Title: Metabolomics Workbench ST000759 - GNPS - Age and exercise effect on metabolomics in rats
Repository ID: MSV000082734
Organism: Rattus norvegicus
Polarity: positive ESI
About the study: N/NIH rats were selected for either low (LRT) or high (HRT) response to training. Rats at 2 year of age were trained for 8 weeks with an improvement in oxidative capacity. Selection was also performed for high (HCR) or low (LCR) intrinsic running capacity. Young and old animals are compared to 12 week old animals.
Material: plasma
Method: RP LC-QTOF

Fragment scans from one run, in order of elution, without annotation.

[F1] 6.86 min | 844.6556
184.0728  114 / 786.5981  999 / 844.6495  244

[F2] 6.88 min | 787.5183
86.0976  37 / 124.9997  88 / 184.0721  999 / 185.0746  408 / 524.3690  28 / 525.3715  42 / 785.0914  155

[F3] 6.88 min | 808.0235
184.0728  416 / 185.0754  48 / 786.5966  636 / 787.6012  999 / 788.6017  426

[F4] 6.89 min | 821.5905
184.0720  453 / 185.0734  35 / 625.5262  42 / 649.5119  157 / 773.5050  175 / 786.5975  67 / 787.5950  42 / 808.5821  128 / 809.5823  77 / 810.5972  999 / 811.6060  50 / 812.5994  21 / 813.6119  40

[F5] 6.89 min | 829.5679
184.0713  42 / 465.3368  19 / 506.3561  106 / 526.3242  49 / 627.5573  23 / 646.4847  17 / 687.4365  45 / 688.2560  22 / 771.6110  13 / 789.4664  28 / 809.5675  13 / 810.5851  21 / 810.6111  32 / 829.5673  999

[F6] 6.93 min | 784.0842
125.0002  26 / 184.0722  999 / 185.0746  85 / 578.5250  27 / 600.4937  35 / 603.5227  31 / 758.5625  23 / 759.5721  63 / 761.5684  35 / 762.5742  35 / 780.5386  37 / 780.5588  31 / 781.5499  146 / 784.0910  26

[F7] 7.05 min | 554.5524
253.2707  27 / 264.2685  228 / 265.2715  351 / 266.2758  185 / 282.2776  27 / 283.2827  50 / 284.2840  28 / 506.5198  30 / 518.5197  99 / 534.5244  27 / 536.5292  999

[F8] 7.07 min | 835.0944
124.9991  33 / 146.9823  45 / 184.0732  999 / 629.5495  94 / 651.5280  453 / 652.5330  43 / 774.5062  35 / 775.5165  481 / 776.5300  87 / 833.5822  41

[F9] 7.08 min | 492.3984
60.0847  28 / 100.1121  28 / 101.1154  42 / 102.1284  999 / 149.0254  26 / 251.0473  36 / 307.1017  52 / 363.1672  114 / 363.1857  27 / 391.2819  28 / 419.2350  74 / 447.3480  24 / 475.2962  260 / 492.4018  562

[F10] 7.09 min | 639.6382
88.1134  555 / 264.2670  63 / 282.2775  12 / 516.5140  20 / 534.5214  209 / 552.5352  95 / 639.6368  999

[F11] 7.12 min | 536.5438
252.2651  60 / 253.2703  91 / 254.2742  56 / 264.2673  530 / 265.2715  999 / 266.2742  486 / 271.2834  27 / 282.2789  76 / 283.2771  130 / 284.2812  81 / 506.5222  76 / 518.5156  301

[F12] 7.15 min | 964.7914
413.2649  195 / 574.5156  999 / 964.7907  566

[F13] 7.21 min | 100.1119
53.0424  55 / 55.0574  999 / 58.0669  55 / 82.0620  28 / 83.0868  748 / 100.1140  832

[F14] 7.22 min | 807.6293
184.0736  66 / 185.0756  8 / 579.5330  273 / 624.5659  53 / 720.5485  188 / 748.5636  108 / 749.6129  10 / 762.6116  8 / 763.6218  6 / 805.0581  11 / 807.6203  999

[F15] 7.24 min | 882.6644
184.0737  93 / 800.5500  72 / 822.5245  26 / 824.6099  999 / 882.6691  239

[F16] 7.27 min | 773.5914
184.0725  735 / 185.0747  93 / 579.5352  32 / 601.5217  45 / 725.4993  91 / 762.5944  999

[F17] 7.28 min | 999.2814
341.0132  78 / 355.0724  86 / 356.0553  28 / 356.0769  32 / 371.0964  129 / 372.0945  34 / 429.0845  66 / 430.0850  55 / 445.1202  94 / 446.1214  55 / 520.1280  32 / 964.2211  26 / 964.2543  175 / 999.2898  999

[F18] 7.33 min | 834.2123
184.0723  341 / 281.0505  55 / 341.0157  79 / 355.0686  235 / 371.1001  273 / 429.0876  123 / 445.1199  159 / 650.5811  158 / 651.5305  118 / 651.5857  124 / 774.5739  194 / 775.5298  178 / 775.5714  183 / 834.2142  999

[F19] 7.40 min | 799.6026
149.0229  36 / 184.0730  999 / 185.0767  23 / 391.2850  100 / 392.2875  122 / 605.5498  24 / 627.5343  55 / 751.5198  93 / 781.6558  33 / 784.5820  25 / 786.6085  25 / 787.6019  25 / 788.6133  888 / 789.6218  37

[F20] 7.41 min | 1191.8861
627.5240  15 / 628.5380  14 / 751.5323  28 / 784.5779  157 / 785.5869  78 / 786.5822  41 / 787.5928  15 / 808.5817  20 / 810.5944  407 / 811.6006  205 / 811.6487  19 / 812.5988  44 / 833.6487  23 / 1191.8905  999

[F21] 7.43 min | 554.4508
147.1151  49 / 161.1328  33 / 243.2047  25 / 265.2741  53 / 369.3530  999 / 370.3551  122 / 536.5225  25 / 536.5314  50 / 537.4221  63 / 537.4470  56

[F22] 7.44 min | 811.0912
146.9827  123 / 184.0732  836 / 605.5531  297 / 627.5290  684 / 628.5259  99 / 751.5230  999 / 752.5198  175 / 784.5775  54 / 788.6286  52 / 811.0983  425

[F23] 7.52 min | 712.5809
88.1149  15 / 369.3479  93 / 391.3264  40 / 551.4933  29 / 575.4895  39 / 652.4660  21 / 677.5378  74 / 677.5871  106 / 682.4968  21 / 689.5558  32 / 695.4435  48 / 695.5545  11 / 712.5833  999

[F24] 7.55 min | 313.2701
57.0730  42 / 65.0396  23 / 91.0544  669 / 149.0229  999 / 205.0848  272 / 212.1286  41 / 269.0336  84 / 313.2728  547

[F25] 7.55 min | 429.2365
88.1129  48 / 102.1312  31 / 119.0834  34 / 163.1118  52 / 165.0900  513 / 177.0911  36 / 179.1109  31 / 187.1100  45 / 191.1115  48 / 205.1205  115 / 233.1534  36 / 289.2116  40 / 303.2336  34 / 429.2395  999

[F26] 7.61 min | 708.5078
439.2030  42 / 495.2661  205 / 551.3265  286 / 607.3904  400 / 663.4521  823 / 708.5095  999

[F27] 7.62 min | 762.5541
100.1126  320 / 184.0729  999 / 495.2651  111 / 551.3269  197 / 607.3889  329 / 663.4520  727 / 760.1413  58

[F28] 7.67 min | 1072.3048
281.0495  33 / 341.0187  37 / 355.0671  165 / 371.1034  143 / 429.0876  94 / 445.1208  82 / 503.1111  58 / 519.1321  15 / 663.4402  15 / 664.4602  29 / 665.4579  17 / 680.4890  17 / 1037.2653  123 / 1072.3083  999

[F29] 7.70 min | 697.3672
88.1138  11 / 323.3364  27 / 370.3606  10 / 413.2554  16 / 578.5186  37 / 580.5351  44 / 581.5487  32 / 582.5417  116 / 607.3879  11 / 637.2949  23 / 637.5001  11 / 639.6348  8 / 680.4437  12 / 697.3644  999

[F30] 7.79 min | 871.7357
184.0720  152 / 812.5626  63 / 813.6119  28 / 813.6807  999 / 871.7357  251

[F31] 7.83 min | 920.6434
652.5967  43 / 776.5907  118 / 807.6595  15 / 835.6641  484 / 838.6790  27 / 860.5275  10 / 860.6013  15 / 920.6395  999

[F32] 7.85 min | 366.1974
88.1133  553 / 166.1243  20 / 201.0452  136 / 223.1037  56 / 223.1210  29 / 223.1574  23 / 274.2186  46 / 279.0944  999 / 279.1842  26 / 282.1734  26 / 282.1905  30 / 324.1915  53 / 324.2012  21 / 366.1947  305

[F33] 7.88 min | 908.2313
223.0652  15 / 266.9985  19 / 281.0509  50 / 297.0820  21 / 341.0152  44 / 355.0707  171 / 371.1007  177 / 429.0905  79 / 445.1224  95 / 813.3529  15 / 835.6693  41 / 837.6612  19 / 846.6027  27 / 908.2332  999

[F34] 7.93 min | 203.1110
60.0535  59 / 82.9986  999 / 101.0089  635 / 102.1277  58 / 111.0034  20 / 143.0217  69 / 143.0556  501 / 161.0941  109 / 185.1217  78

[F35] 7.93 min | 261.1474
98.9752  999 / 109.1015  146 / 140.0004  321 / 140.0103  165 / 141.0047  456 / 141.0394  497 / 159.0344  726 / 160.0384  199 / 201.0194  519 / 201.0445  346 / 219.0528  155 / 219.1282  199 / 220.0922  155 / 244.1269  164

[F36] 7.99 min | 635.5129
59.0624  119 / 88.1129  27 / 102.1306  20 / 635.5083  999

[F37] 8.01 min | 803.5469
184.0727  999 / 185.0753  276 / 186.0765  98 / 413.2644  577 / 785.6810  64 / 803.5389  224

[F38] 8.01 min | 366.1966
84.0843  26 / 88.1131  498 / 181.0647  23 / 201.0445  166 / 223.0755  79 / 223.1073  36 / 279.0949  999 / 279.1828  32 / 282.1772  93 / 296.9131  25 / 324.1927  26 / 349.2871  36 / 366.1975  325

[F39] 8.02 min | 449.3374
59.0629  690 / 350.3399  24 / 420.3266  19 / 449.3368  999

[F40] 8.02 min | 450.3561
59.0631  454 / 60.0657  85 / 60.0834  57 / 88.1114  40 / 149.0261  43 / 162.9450  87 / 167.0393  32 / 222.0257  20 / 264.2697  85 / 391.2801  110 / 411.3112  267 / 420.3178  999 / 420.8202  23 / 421.3124  32

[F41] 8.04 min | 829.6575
184.0724  993 / 185.0755  248 / 186.0780  68 / 640.5817  59 / 646.4857  56 / 652.5974  123 / 764.5828  161 / 769.5941  64 / 770.4781  64 / 770.5048  49 / 776.5906  156 / 811.6940  68 / 823.6609  999 / 825.6591  59

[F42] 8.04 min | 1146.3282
281.0513  26 / 341.0173  27 / 355.0693  109 / 371.1000  102 / 429.0876  100 / 445.1161  80 / 503.1057  26 / 519.1334  21 / 577.1277  11 / 651.1559  8 / 823.6660  18 / 835.6705  12 / 1111.2856  95 / 1146.3204  999

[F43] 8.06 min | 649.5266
59.0631  88 / 88.1133  61 / 262.2546  21 / 263.2637  31 / 264.2630  35 / 265.2704  19 / 267.2711  17 / 548.4880  22 / 562.4026  422 / 629.6068  18 / 630.5967  48 / 631.6107  260 / 631.6426  39 / 649.5234  999

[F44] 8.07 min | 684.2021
147.0650  16 / 207.0316  29 / 221.0841  55 / 266.9988  22 / 281.0502  32 / 295.1039  14 / 341.0172  193 / 355.0696  130 / 400.9825  22 / 429.0874  317 / 445.1170  10 / 475.0023  8 / 489.0517  11 / 684.2004  999

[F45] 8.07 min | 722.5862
59.0626  183 / 369.3549  369 / 423.3176  163 / 449.3287  296 / 509.4589  192 / 577.5229  999 / 579.5407  205 / 580.5305  205 / 581.5422  741 / 603.5340  239 / 607.5599  240 / 607.5851  180 / 705.4982  145 / 705.5616  210

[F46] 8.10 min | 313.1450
65.0406  34 / 91.0544  714 / 121.0290  43 / 149.0220  999 / 205.0865  237 / 239.0695  24 / 296.1914  51 / 313.1425  451

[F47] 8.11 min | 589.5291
59.0630  302 / 221.1182  10 / 589.5268  999

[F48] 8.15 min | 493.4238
102.1284  874 / 103.1310  248 / 107.0509  90 / 108.0522  36 / 149.0594  175 / 150.0619  70 / 167.0694  77 / 168.0729  44 / 364.1743  35 / 419.3523  59 / 420.3549  399 / 476.2975  37 / 476.4196  399 / 493.4185  999

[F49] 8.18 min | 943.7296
413.2649  999 / 553.4579  290 / 842.6575  86 / 943.7245  996

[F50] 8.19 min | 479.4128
88.1131  999 / 89.1160  197

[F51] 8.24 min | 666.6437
264.2677  14 / 282.2785  14 / 300.2899  30 / 311.2933  92 / 318.2997  25 / 340.2852  16 / 369.3303  23 / 369.3551  23 / 427.3385  17 / 631.5382  23 / 631.5657  55 / 648.6204  216 / 649.5462  16 / 666.6348  999

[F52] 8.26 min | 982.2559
223.0627  14 / 266.9965  15 / 281.0508  32 / 297.0821  11 / 341.0169  42 / 355.0689  129 / 371.1002  158 / 415.0422  9 / 429.0882  68 / 445.1164  116 / 503.1097  10 / 519.1370  25 / 979.1003  8 / 982.2515  999

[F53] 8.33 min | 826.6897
184.0725  370 / 391.2832  30 / 436.3339  38 / 646.6475  41 / 654.6105  110 / 767.5838  23 / 767.6174  26 / 778.6040  350 / 797.1519  40 / 808.7045  51 / 808.7219  23 / 814.6933  25 / 815.6956  999 / 816.7075  25

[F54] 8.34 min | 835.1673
184.0738  18 / 392.3888  9 / 614.6221  27 / 615.6213  12 / 632.6332  32 / 633.6273  16 / 794.5551  8 / 805.1317  8 / 805.6323  56 / 816.6914  7 / 832.4932  12 / 832.5798  25 / 835.1710  999

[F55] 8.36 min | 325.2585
84.0829  86 / 88.1129  999 / 127.0886  63 / 223.1094  210 / 224.1082  168 / 238.1591  250 / 242.1866  87 / 242.2074  87 / 264.9911  61 / 265.1451  61 / 266.1676  81 / 283.1677  63 / 308.2628  131 / 325.2615  526

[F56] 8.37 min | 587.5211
59.0626  145 / 88.1109  12 / 149.1318  11 / 161.1266  8 / 200.2109  9 / 264.2641  50 / 265.2700  25 / 414.2594  32 / 552.4988  78 / 552.5264  78 / 587.5183  999

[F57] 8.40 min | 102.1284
53.0054  12 / 57.0716  19 / 58.0665  96 / 60.0475  490 / 60.0843  405 / 72.0832  10 / 74.0985  35 / 102.1289  999

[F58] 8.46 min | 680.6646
59.0626  86 / 369.3527  59 / 383.3153  93 / 439.1953  29 / 463.3708  44 / 491.4160  66 / 495.2663  181 / 551.3241  272 / 604.5902  41 / 607.3815  294 / 662.6495  67 / 663.4493  900 / 663.5549  53 / 680.6598  999

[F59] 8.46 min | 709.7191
59.0627  19 / 88.1132  236 / 264.2635  65 / 281.2195  19 / 341.2254  12 / 341.2431  8 / 370.3501  17 / 604.6060  172 / 608.4066  38 / 622.6189  55 / 648.6224  23 / 664.4587  69 / 707.3531  6 / 709.7155  999

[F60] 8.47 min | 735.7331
88.1134  219 / 184.0706  16 / 185.0808  6 / 262.2520  8 / 264.2677  16 / 282.2694  6 / 369.3454  7 / 370.3589  8 / 382.3534  6 / 612.6104  19 / 630.6174  131 / 648.6271  60 / 718.5138  7 / 735.7316  999

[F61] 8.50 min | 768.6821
88.1132  156 / 184.0721  21 / 310.3092  26 / 311.3071  6 / 361.2728  17 / 495.3985  7 / 579.5286  23 / 627.5395  15 / 709.5295  5 / 751.6606  6 / 768.6856  999

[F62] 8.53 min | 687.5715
135.1176  13 / 147.1177  17 / 161.1339  17 / 175.1479  13 / 203.1777  12 / 233.2256  17 / 243.2114  22 / 301.2165  33 / 319.2258  122 / 369.3501  539 / 517.4657  12 / 669.5442  12 / 669.5844  18 / 687.5723  999

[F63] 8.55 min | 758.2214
147.0653  19 / 184.0714  8 / 207.0319  17 / 221.0839  38 / 266.9977  9 / 281.0503  193 / 295.1005  10 / 326.9639  16 / 341.0163  86 / 355.0684  59 / 415.0356  66 / 429.0872  104 / 503.1043  148 / 758.2162  999

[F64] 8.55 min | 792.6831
88.1128  141 / 184.0726  13 / 185.0776  9 / 369.3480  12 / 491.3713  24 / 493.3813  31 / 493.3961  15 / 495.4037  19 / 519.4023  26 / 577.5253  16 / 603.5341  14 / 607.5564  8 / 774.5594  12 / 792.6761  999

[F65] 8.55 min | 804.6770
100.1122  42 / 184.0740  67 / 302.1401  14 / 369.3517  21 / 413.2632  639 / 414.2676  645 / 621.4768  47 / 744.4965  18 / 745.4650  29 / 745.4941  26 / 804.6758  999

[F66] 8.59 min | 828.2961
88.1127  441 / 184.0716  926 / 555.4071  323 / 577.4965  121 / 577.5193  374 / 645.4872  208 / 687.6307  182 / 727.5701  122 / 768.5746  162 / 769.4547  225 / 769.4828  160 / 811.6190  181 / 811.6404  317 / 828.2938  999

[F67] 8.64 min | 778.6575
193.0141  11 / 221.0472  78 / 237.0422  14 / 461.2914  26 / 473.3271  127 / 489.3238  13 / 658.6044  15 / 713.5692  21 / 718.6221  14 / 725.6071  51 / 731.5864  16 / 743.6168  428 / 761.6311  44 / 778.6567  999

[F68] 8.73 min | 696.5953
161.1320  23 / 293.2112  125 / 311.2216  104 / 369.3513  999 / 581.5403  92 / 679.5639  141 / 696.5898  286

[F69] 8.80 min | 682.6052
282.2768  45 / 300.2910  46 / 328.3248  48 / 383.3115  193 / 409.3287  40 / 465.3925  107 / 493.4273  93 / 521.4532  126 / 549.4912  41 / 577.5130  41 / 646.6477  97 / 664.6572  999 / 665.4626  145 / 682.5967  486

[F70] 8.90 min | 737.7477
88.1134  300 / 264.2680  32 / 579.5312  8 / 614.6205  15 / 632.6314  194 / 650.6420  82 / 702.5771  20 / 720.5117  10 / 737.7465  999

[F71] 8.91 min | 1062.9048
413.2659  102 / 672.6223  999 / 1062.8975  696

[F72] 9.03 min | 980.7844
88.1130  263 / 601.5169  78 / 603.5323  999 / 625.5122  100 / 627.5285  180 / 661.4782  88 / 663.5001  199 / 679.4815  94 / 681.5065  94 / 837.6838  65 / 895.7021  125 / 927.7355  163 / 945.7567  453 / 963.7339  323

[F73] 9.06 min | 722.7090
59.0627  85 / 369.3523  60 / 370.3533  44 / 371.3584  29 / 425.3605  43 / 449.3580  21 / 561.4812  18 / 575.4993  25 / 581.5385  15 / 607.5626  17 / 646.6499  25 / 704.6852  29 / 705.4880  16 / 722.7072  999

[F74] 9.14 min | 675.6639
360.3520  265 / 640.6267  999 / 658.6378  31 / 675.6638  107

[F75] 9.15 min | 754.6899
88.1133  262 / 89.1170  18 / 184.0724  22 / 480.4231  32 / 523.4930  17 / 551.4921  42 / 591.6071  22 / 680.6203  92 / 681.6023  24 / 681.6312  29 / 696.5784  58 / 718.7240  16 / 737.6645  16 / 754.6851  999

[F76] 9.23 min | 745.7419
88.0779  17 / 88.1131  800 / 685.6310  21 / 745.7386  999

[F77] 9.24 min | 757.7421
83.0867  15 / 100.1124  307 / 337.2407  82 / 338.2441  59 / 417.3162  9 / 696.5916  16 / 697.5839  291 / 755.3270  7 / 755.3529  9 / 757.7399  999

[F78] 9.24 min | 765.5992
88.1132  64 / 102.1289  24 / 343.2604  20 / 580.5297  58 / 660.6678  52 / 664.6449  30 / 680.6174  999 / 683.6262  52 / 703.5992  95 / 765.5941  987

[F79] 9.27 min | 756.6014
100.1128  7 / 184.0751  13 / 337.2411  113 / 355.2564  6 / 369.3537  20 / 416.3048  12 / 483.3671  12 / 636.5328  15 / 652.5516  6 / 687.5771  8 / 696.5820  218 / 721.5618  8 / 739.6320  9 / 756.6023  999

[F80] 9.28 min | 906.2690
207.0304  11 / 221.0824  31 / 266.9973  8 / 281.0510  37 / 295.1028  13 / 341.0154  52 / 355.0692  125 / 400.9827  7 / 415.0368  10 / 429.0874  176 / 489.0535  9 / 503.1064  17 / 889.2236  9 / 906.2563  999

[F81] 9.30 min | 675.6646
360.3509  146 / 640.6260  999 / 658.6373  23 / 675.6637  127

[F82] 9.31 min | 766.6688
88.1135  111 / 102.1281  11 / 581.5333  7 / 681.6233  14 / 707.4994  6 / 749.5050  6 / 764.2233  5 / 766.6665  999

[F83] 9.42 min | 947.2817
59.0629  41 / 337.2762  11 / 804.5477  10 / 843.4885  18 / 862.4916  14 / 862.5604  18 / 862.5894  23 / 867.0427  21 / 887.0097  9 / 887.5292  13 / 887.5698  23 / 912.5684  12 / 929.7676  17 / 947.2838  999

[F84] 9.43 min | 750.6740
88.1131  280 / 453.3922  10 / 477.3935  6 / 750.6710  999

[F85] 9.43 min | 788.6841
102.1286  50 / 184.0731  137 / 467.4035  19 / 489.3932  60 / 491.4074  58 / 493.4216  23 / 515.4070  27 / 543.4394  20 / 547.4748  31 / 575.4929  19 / 599.4992  28 / 601.5154  113 / 771.6455  35 / 788.6742  999

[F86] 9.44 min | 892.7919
573.4800  94 / 575.5013  399 / 577.5131  524 / 579.5281  48 / 591.4934  40 / 592.5052  55 / 601.5146  329 / 603.5315  214 / 619.5226  41 / 827.6632  87 / 839.7473  60 / 857.7582  999 / 875.7298  112 / 875.7731  113

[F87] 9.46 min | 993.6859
671.4794  7 / 674.5211  13 / 819.6276  7 / 933.6413  12 / 933.6671  6 / 939.6119  6 / 958.7943  8 / 976.7557  6 / 993.6915  999

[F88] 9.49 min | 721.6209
59.0627  37 / 88.1158  8 / 184.0706  7 / 369.3386  5 / 370.3537  7 / 451.2175  36 / 580.5353  106 / 595.3116  6 / 595.3359  7 / 647.4560  5 / 663.5599  9 / 686.6132  6 / 704.6058  8 / 721.6208  999

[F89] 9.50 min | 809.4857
88.1130  60 / 184.0732  94 / 435.4561  24 / 549.4871  58 / 550.5018  46 / 552.5023  24 / 578.5164  56 / 626.5260  44 / 749.5163  22 / 750.5046  59 / 750.5840  31 / 774.6164  26 / 792.6316  45 / 809.4892  999

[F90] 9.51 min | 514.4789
88.1139  831 / 89.0635  23 / 102.1283  43 / 133.0844  46 / 177.1140  33 / 327.1949  54 / 328.2068  76 / 329.2011  84 / 413.2626  285 / 454.2199  105 / 461.3649  42 / 497.3376  22 / 497.3974  22 / 514.4836  999

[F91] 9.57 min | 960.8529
88.1134  213 / 337.2716  68 / 339.2885  82 / 615.4987  130 / 623.5052  454 / 625.5163  999 / 639.4927  138 / 647.5004  431 / 649.5161  890 / 651.5358  47 / 673.5132  160 / 925.7852  205 / 943.7383  535 / 945.6926  89
